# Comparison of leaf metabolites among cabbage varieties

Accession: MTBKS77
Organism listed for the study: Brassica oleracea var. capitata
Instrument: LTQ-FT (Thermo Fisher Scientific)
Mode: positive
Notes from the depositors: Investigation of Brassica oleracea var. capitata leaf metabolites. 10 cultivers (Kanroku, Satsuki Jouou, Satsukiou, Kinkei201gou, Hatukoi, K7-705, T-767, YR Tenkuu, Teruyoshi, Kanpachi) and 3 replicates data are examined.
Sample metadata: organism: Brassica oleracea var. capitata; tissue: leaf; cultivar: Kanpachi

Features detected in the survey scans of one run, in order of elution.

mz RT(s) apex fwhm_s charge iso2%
1127.695 2964 1.0e4 23 - -
810.454 2966 5.9e3 9 2 -
425.214 2968 4.2e4 7 - -
235.165 2968 2.6e4 18 1 -
539.628 2968 1.2e4 9 - -
726.300 2968 8.6e3 14 - -
420.259 2970 2.4e4 11 - -
441.188 2970 1.9e4 7 - -
266.232 2970 1.6e4 41 - -
818.413 2970 1.4e4 25 - -
897.627 2970 1.2e4 21 - -
595.471 2971 1.1e4 25 - -
1139.695 2971 8.1e3 22 1 -
1124.509 2971 7.2e3 12 - -
1066.641 2975 1.4e4 39 - -
309.997 2977 3.2e4 13 - -
493.117 2977 3.1e4 160 - -
1125.614 2977 1.7e4 98 - -
1014.498 2979 1.1e4 22 - -
379.047 2979 7.3e3 25 - -
308.000 2981 3.6e4 33 - -
307.994 2981 6.1e3 11 - -
309.997 2983 2.8e4 18 - -
1119.649 2983 1.6e4 37 - -
556.173 2983 1.2e4 15 - -
586.432 2984 1.6e4 27 - -
307.227 2984 1.4e4 18 - -
777.235 2984 9.7e3 15 - -
769.506 2984 6.8e3 15 - -
1184.166 2986 3.9e4 44 - -
1123.537 2986 2.9e4 33 - -
765.553 2986 1.8e4 31 1 -
747.490 2986 1.6e4 37 - -
379.030 2986 7.8e3 20 - -
1494.004 2988 3.1e4 24 1 -
567.441 2988 2.8e4 29 - -
785.461 2988 2.7e4 22 1 -
336.326 2988 2.3e4 28 - -
1118.764 2988 1.6e4 9 - -
1101.632 2988 1.4e4 54 - -
